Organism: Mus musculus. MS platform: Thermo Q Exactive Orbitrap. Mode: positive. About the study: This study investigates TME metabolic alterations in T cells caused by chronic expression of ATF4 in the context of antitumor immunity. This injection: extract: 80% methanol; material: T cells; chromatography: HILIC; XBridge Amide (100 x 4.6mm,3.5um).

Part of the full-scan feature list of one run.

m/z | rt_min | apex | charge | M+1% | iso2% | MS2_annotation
72.0808 | 13.17 | 1.7e6 | - | - | - |
89.1073 | 13.17 | 1.7e6 | - | - | - |
166.0862 | 13.23 | 5.2e6 | - | - | - | C9H11NO2 [M+H]+
133.1051 | 13.26 | 4.2e6 | - | - | - |
147.1127 | 13.26 | 1.7e6 | - | - | - |
86.0964 | 13.34 | 2.6e6 | - | - | - |
81.0447 | 13.34 | 1.5e6 | - | - | - |
123.0553 | 13.34 | 1.0e6 | - | - | - | C6H6N2O [M+H]+
74.0600 | 13.34 | 8.3e5 | - | - | - |
84.0808 | 13.34 | 7.4e5 | - | - | - |
129.1023 | 13.34 | 7.4e5 | - | - | - |
83.0603 | 13.37 | 4.1e6 | - | - | - |
86.0964 | 13.42 | 2.6e6 | - | - | - |
122.0811 | 13.51 | 1.9e6 | - | - | - |
502.0020 | 13.54 | 2.0e6 | 1 | 10 | 3 |
613.1576 | 13.59 | 1.5e6 | 1 | 22 | 8 |
86.0964 | 13.68 | 2.7e6 | - | - | - |
90.0550 | 13.68 | 1.5e6 | - | - | - |
123.0553 | 13.71 | 1.1e6 | - | - | - | C6H6N2O [M+H]+
124.0869 | 13.85 | 1.2e6 | - | - | - |
83.0604 | 13.87 | 3.7e6 | - | - | - |
146.1651 | 13.99 | 6.3e6 | - | - | - | spermidine, C7H19N3 [M+H]+
86.0964 | 14.02 | 2.7e6 | - | - | - |
150.0582 | 14.04 | 1.8e6 | - | - | - | Methionine, C5H11NO2S [M+H]+
147.1127 | 14.04 | 1.7e6 | 1 | 7 | - |
74.0964 | 14.04 | 7.3e5 | - | - | - |
116.0706 | 14.07 | 7.8e5 | - | - | - |
483.9913 | 14.10 | 9.2e5 | 1 | 10 | 4 |
83.0603 | 14.13 | 4.2e6 | - | - | - |
89.1073 | 14.13 | 9.2e5 | - | - | - |
83.0603 | 14.24 | 3.9e6 | - | - | - |
146.0811 | 14.27 | 1.3e6 | - | - | - |
116.0706 | 14.27 | 7.9e5 | - | - | - |
146.1650 | 14.35 | 6.7e6 | - | - | - | spermidine, C7H19N3 [M+H]+
125.0710 | 14.35 | 9.4e5 | - | - | - |
79.9897 | 14.38 | 1.2e6 | - | - | - |
133.1053 | 14.44 | 4.2e6 | - | - | - |
146.0810 | 14.47 | 1.4e6 | - | - | - |
118.0862 | 14.50 | 1.6e7 | - | - | - | C5H12NO2+
133.1051 | 14.50 | 4.6e6 | - | - | - |
86.0964 | 14.50 | 2.7e6 | - | - | - |
122.0811 | 14.50 | 1.9e6 | - | - | - |
150.0582 | 14.50 | 1.8e6 | - | - | - | Methionine, C5H11NO2S [M+H]+
79.9897 | 14.50 | 1.2e6 | - | - | - |
89.1073 | 14.50 | 1.0e6 | - | - | - |
125.0709 | 14.50 | 8.9e5 | - | - | - |
116.0706 | 14.50 | 8.3e5 | - | - | - |
74.0600 | 14.50 | 8.2e5 | - | - | - |
523.9974 | 14.50 | 7.7e5 | - | - | - |
146.1650 | 14.52 | 6.7e6 | - | - | - | spermidine, C7H19N3 [M+H]+
105.0423 | 14.52 | 1.8e6 | - | - | - |
158.1650 | 14.58 | 7.2e5 | - | - | - |
74.0964 | 14.64 | 7.4e5 | - | - | - |
116.0707 | 14.66 | 7.6e5 | - | - | - |
123.0552 | 14.69 | 1.1e6 | - | - | - | C6H6N2O [M+H]+
125.0709 | 14.83 | 1.0e6 | - | - | - |
64.0159 | 14.95 | 1.6e6 | - | - | - |
74.0600 | 14.98 | 7.8e5 | - | - | - |
123.0552 | 15.03 | 9.3e5 | - | - | - | C6H6N2O [M+H]+
146.1650 | 15.09 | 6.9e6 | - | - | - | spermidine, C7H19N3 [M+H]+
150.0582 | 15.09 | 1.7e6 | - | - | - | Methionine, C5H11NO2S [M+H]+
122.0811 | 15.09 | 1.7e6 | - | - | - |
125.0709 | 15.09 | 1.0e6 | - | - | - |
86.0964 | 15.31 | 2.8e6 | - | - | - |
150.0582 | 15.34 | 1.8e6 | - | - | - | Methionine, C5H11NO2S [M+H]+
72.0808 | 15.34 | 1.4e6 | - | - | - |
123.0553 | 15.34 | 1.0e6 | - | - | - | C6H6N2O [M+H]+
116.0706 | 15.34 | 8.0e5 | - | - | - |
83.0603 | 15.37 | 3.6e6 | - | - | - |
122.0812 | 15.37 | 1.7e6 | - | - | - |
89.1073 | 15.43 | 7.3e5 | - | - | - |
122.0811 | 15.48 | 1.7e6 | - | - | - |
74.0964 | 15.54 | 7.4e5 | - | - | - |
74.0600 | 15.57 | 7.9e5 | - | - | - |
79.9897 | 15.68 | 1.1e6 | - | - | - |
125.0709 | 15.71 | 1.1e6 | - | - | - |
74.0600 | 15.77 | 8.3e5 | - | - | - |
74.0964 | 15.79 | 7.3e5 | - | - | - |
158.1731 | 15.82 | 2.8e6 | 1 | 4 | - |
118.0862 | 15.85 | 1.7e7 | - | - | - | C5H12NO2+
90.0549 | 15.85 | 1.7e6 | - | - | - |
157.1698 | 15.91 | 2.9e7 | - | - | - |
125.0709 | 16.05 | 1.0e6 | - | - | - |
74.0600 | 16.05 | 7.7e5 | - | - | - |
116.0706 | 16.08 | 7.3e5 | - | - | - |
64.0159 | 16.19 | 1.2e6 | - | - | - |
122.0811 | 16.22 | 1.7e6 | - | - | - |
86.0964 | 16.24 | 2.6e6 | - | - | - |
72.0808 | 16.33 | 1.4e6 | - | - | - |
74.0964 | 16.36 | 7.2e5 | - | - | - |
74.0600 | 16.39 | 8.4e5 | - | - | - |
79.9897 | 16.41 | 1.1e6 | - | - | - |
89.1073 | 16.55 | 7.6e5 | - | - | - |
123.0553 | 16.67 | 1.0e6 | - | - | - | C6H6N2O [M+H]+
166.0861 | 16.69 | 6.2e6 | 1 | 9 | - | C9H11NO2 [M+H]+
86.0964 | 16.69 | 2.8e6 | - | - | - |
122.0812 | 16.69 | 1.7e6 | - | - | - |
72.0808 | 16.69 | 1.4e6 | - | - | - |
116.0707 | 16.69 | 8.2e5 | - | - | - | C5H10NO2+
119.0896 | 16.69 | 7.7e5 | - | - | - |
64.0159 | 16.72 | 9.6e5 | - | - | - |
72.0808 | 16.84 | 1.3e6 | - | - | - |
79.9897 | 16.84 | 1.0e6 | - | - | - |
74.0964 | 16.98 | 7.1e5 | - | - | - |
175.1189 | 17.00 | 3.5e6 | 1 | 6 | - | Arginine, C6H14N4O2 [M+H]+
86.0964 | 17.06 | 2.7e6 | - | - | - |
119.0896 | 17.06 | 8.2e5 | - | - | - |
123.0553 | 17.09 | 1.1e6 | - | - | - | C6H6N2O [M+H]+
86.0964 | 17.12 | 2.6e6 | - | - | - |
79.9897 | 17.15 | 1.0e6 | - | - | - |
147.1127 | 17.23 | 1.8e6 | - | - | - |
125.0710 | 17.23 | 1.2e6 | - | - | - |
79.9897 | 17.23 | 9.1e5 | - | - | - |
72.0808 | 17.34 | 1.4e6 | - | - | - |
123.0553 | 17.34 | 1.1e6 | - | - | - | C6H6N2O [M+H]+
79.9897 | 17.34 | 1.0e6 | - | - | - |
89.1073 | 17.34 | 7.6e5 | - | - | - |
122.0812 | 17.40 | 1.7e6 | - | - | - |
74.0964 | 17.48 | 7.7e5 | - | - | - |
83.0604 | 17.51 | 2.9e6 | - | - | - |
123.0553 | 17.51 | 1.1e6 | - | - | - | C6H6N2O [M+H]+
64.0160 | 17.51 | 8.6e5 | - | - | - |
86.0964 | 17.54 | 2.8e6 | - | - | - |
119.0896 | 17.57 | 8.1e5 | - | - | - |
83.0604 | 17.74 | 3.3e6 | - | - | - |
123.0553 | 17.74 | 1.1e6 | - | - | - | C6H6N2O [M+H]+
79.9897 | 17.85 | 1.1e6 | - | - | - |
89.1073 | 18.02 | 7.7e5 | - | - | - |
125.0710 | 18.05 | 1.4e6 | - | - | - |
72.0808 | 18.05 | 1.3e6 | - | - | - |
184.0732 | 18.05 | 1.2e6 | - | - | - | C5H15NO4P [M]+
86.0964 | 18.08 | 2.6e6 | - | - | - |
74.0600 | 18.19 | 9.7e5 | - | - | - |
83.0603 | 18.22 | 3.7e6 | - | - | - |
81.0447 | 18.22 | 1.2e6 | - | - | - |
79.9897 | 18.22 | 1.1e6 | - | - | - |
123.0553 | 18.22 | 1.1e6 | - | - | - | C6H6N2O [M+H]+
74.0964 | 18.27 | 8.9e5 | - | - | - |
146.1651 | 18.30 | 8.8e6 | 1 | 0 | - | spermidine, C7H19N3 [M+H]+
122.0812 | 18.39 | 1.4e6 | - | - | - |
123.0553 | 18.39 | 9.3e5 | - | - | - | C6H6N2O [M+H]+
79.9897 | 18.59 | 1.2e6 | - | - | - |
81.0447 | 18.59 | 1.2e6 | - | - | - |
60.0446 | 18.59 | 8.0e5 | - | - | - |
83.0604 | 18.61 | 3.8e6 | - | - | - |
122.0812 | 18.64 | 1.4e6 | - | - | - |
74.0964 | 18.67 | 1.1e6 | - | - | - |
134.0810 | 18.67 | 8.8e5 | - | - | - |
90.0550 | 18.70 | 1.1e6 | - | - | - |
74.0600 | 18.70 | 1.0e6 | - | - | - |
89.1073 | 18.76 | 9.8e5 | - | - | - |
146.1650 | 18.78 | 9.4e6 | - | - | - | spermidine, C7H19N3 [M+H]+
64.0159 | 18.78 | 7.7e5 | - | - | - |
129.1023 | 18.81 | 7.3e5 | - | - | - |
79.9897 | 18.90 | 1.2e6 | - | - | - |
86.0964 | 19.01 | 2.0e6 | - | - | - |
89.1073 | 19.04 | 8.3e5 | - | - | - |
64.0159 | 19.04 | 7.3e5 | - | - | - |
88.0757 | 19.07 | 7.3e5 | - | - | - |
84.0808 | 19.18 | 8.6e5 | - | - | - |
125.0710 | 19.21 | 1.5e6 | - | - | - |
147.1126 | 19.21 | 1.1e6 | - | - | - |
123.0553 | 19.24 | 8.6e5 | - | - | - | C6H6N2O [M+H]+
74.0600 | 19.29 | 1.2e6 | - | - | - |
83.0604 | 19.41 | 4.6e6 | - | - | - |
72.0808 | 19.44 | 1.0e6 | - | - | - |
79.9897 | 19.46 | 1.4e6 | 1 | 2 | - |
64.0160 | 19.46 | 8.3e5 | - | - | - |
122.0811 | 19.49 | 1.0e6 | - | - | - |
74.0600 | 19.64 | 1.2e6 | - | - | - |
123.0552 | 19.64 | 8.0e5 | - | - | - | C6H6N2O [M+H]+
74.0964 | 19.66 | 1.4e6 | - | - | - |
83.0603 | 19.81 | 5.1e6 | - | - | - |
86.0964 | 19.81 | 1.6e6 | - | - | - |
83.0603 | 19.92 | 5.6e6 | - | - | - |
105.0423 | 19.92 | 8.5e5 | - | - | - |
86.0964 | 19.95 | 1.6e6 | - | - | - |
89.1073 | 19.95 | 8.8e5 | - | - | - | C4H13N2+
79.9897 | 19.98 | 1.4e6 | - | - | - |
124.0869 | 19.98 | 1.4e6 | - | - | - |
123.0553 | 19.98 | 8.0e5 | - | - | - | C6H6N2O [M+H]+
64.0159 | 19.98 | 7.2e5 | 1 | 2 | - |
81.0447 | 20.03 | 1.3e6 | - | - | - |
74.0964 | 20.06 | 1.7e6 | - | - | - |
146.1650 | 20.12 | 1.1e7 | - | - | - | spermidine, C7H19N3 [M+H]+
203.2229 | 20.15 | 1.1e6 | 1 | 9 | - | Spermine, C10H26N4 [M+H]+
158.1650 | 20.23 | 8.0e5 | - | - | - |
74.0964 | 20.35 | 1.8e6 | - | - | - |
146.1651 | 20.38 | 1.8e7 | 1 | 0 | - | spermidine, C7H19N3 [M+H]+
125.0710 | 20.38 | 1.5e6 | - | - | - |
147.1684 | 20.38 | 1.3e6 | - | - | - |
74.0964 | 20.52 | 2.2e6 | - | - | - |
90.0913 | 20.52 | 1.1e6 | - | - | - |
123.0553 | 20.52 | 1.0e6 | - | - | - | C6H6N2O [M+H]+
146.0811 | 20.55 | 2.8e6 | 1 | 6 | - |
88.0757 | 20.55 | 1.2e6 | - | - | - |
72.0808 | 20.55 | 7.5e5 | - | - | - |
60.0446 | 20.58 | 1.6e6 | - | - | - |
74.0601 | 20.58 | 1.3e6 | - | - | - |
60.0446 | 20.81 | 1.8e6 | - | - | - |
